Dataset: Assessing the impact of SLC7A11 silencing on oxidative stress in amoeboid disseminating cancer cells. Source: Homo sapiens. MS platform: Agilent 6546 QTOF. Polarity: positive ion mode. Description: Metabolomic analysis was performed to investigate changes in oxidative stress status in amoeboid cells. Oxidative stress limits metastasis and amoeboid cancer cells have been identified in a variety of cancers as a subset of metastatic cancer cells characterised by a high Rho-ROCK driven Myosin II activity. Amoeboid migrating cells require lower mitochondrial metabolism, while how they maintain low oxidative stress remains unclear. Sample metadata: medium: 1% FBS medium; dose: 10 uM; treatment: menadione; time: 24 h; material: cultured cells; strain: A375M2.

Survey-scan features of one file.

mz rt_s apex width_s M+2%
778.179 867 8.1e3 7 -
846.161 867 7.2e3 6 -
1289.422 867 6.8e3 4 -
685.285 867 6.3e3 4 -
336.114 867 6.3e3 6 -
862.129 867 6.1e3 6 -
824.176 867 5.9e3 5 -
324.607 867 5.4e3 5 -
323.590 868 2.5e4 5 -
336.174 868 1.3e4 6 -
481.165 868 1.2e4 7 -
453.183 869 1.2e4 5 -
496.334 870 2.4e4 57 -
281.096 870 8.0e3 7 -
469.156 870 6.9e3 5 -
197.126 871 8.3e3 7 -
334.291 871 6.5e3 4 -
369.105 872 1.5e4 14 -
183.110 872 7.6e3 4 -
337.194 872 6.8e3 8 -
299.107 872 6.5e3 7 -
226.250 873 1.1e4 6 -
155.079 873 5.7e3 6 -
501.191 874 8.9e3 6 -
519.321 875 6.2e3 5 -
491.124 876 8.5e3 4 -
572.407 878 1.0e4 7 -
212.115 879 1.3e4 5 -
453.183 879 8.8e3 8 -
611.429 879 7.7e3 17 -
469.156 879 6.1e3 5 -
119.084 881 1.4e4 6 -
298.866 881 1.0e4 137 -
519.317 881 8.1e3 48 -
366.138 882 2.4e4 6 -
191.104 882 1.3e4 6 -
477.158 883 1.1e4 11 -
172.167 883 6.5e3 6 -
358.230 883 6.0e3 4 -
365.188 885 5.7e3 9 -
345.083 886 2.5e4 11 -
469.178 886 1.5e4 7 -
557.213 887 6.1e3 7 -
271.271 888 1.1e4 7 -
346.086 889 5.9e3 11 -
211.141 890 1.6e4 7 -
313.354 890 1.3e4 9 -
296.252 890 9.2e3 6 -
453.205 891 2.9e4 6 -
555.199 891 7.1e3 6 -
377.346 892 1.8e4 7 -
240.229 892 7.3e3 7 -
301.281 892 7.0e3 6 -
338.338 893 2.8e4 8 -
567.272 893 9.2e3 7 -
213.154 893 7.2e3 8 -
351.209 894 5.3e3 34 -
340.278 895 3.1e4 6 -
318.296 895 2.5e4 6 16
435.205 895 1.3e4 6 -
295.065 895 9.7e3 6 -
1023.359 896 2.1e4 5 -
240.133 896 9.2e3 6 -
877.528 896 8.2e3 6 -
198.938 896 7.2e3 181 -
230.245 896 6.7e3 6 -
565.182 896 6.6e3 5 -
1053.569 896 6.1e3 7 -
501.192 897 1.2e4 7 -
1037.572 897 9.7e3 7 35
395.163 897 6.6e3 18 -
258.879 897 5.5e3 175 -
218.151 897 5.3e3 5 -
400.197 898 8.6e3 21 -
453.183 898 7.8e3 6 -
362.322 899 1.1e4 6 -
384.304 899 1.0e4 9 -
285.287 900 7.3e3 5 -
186.219 902 6.7e3 5 -
391.124 902 6.5e3 5 -
773.263 902 5.7e3 6 -
598.365 902 5.3e3 8 -
249.218 903 3.0e4 13 -
326.313 903 9.0e3 6 -
323.142 903 6.0e3 17 -
331.245 904 2.3e4 5 -
505.329 904 2.1e4 14 -
548.334 904 6.2e3 12 -
399.194 905 3.4e4 19 -
288.286 905 1.5e4 5 -
240.229 905 1.2e4 7 -
501.192 905 1.2e4 10 -
365.273 906 2.1e4 6 -
469.178 906 1.5e4 6 -
343.291 906 1.4e4 7 -
519.142 906 8.8e3 7 -
270.073 906 6.5e3 9 -
353.152 906 5.6e3 7 -
506.332 907 7.5e3 15 -
244.260 909 6.3e3 10 -
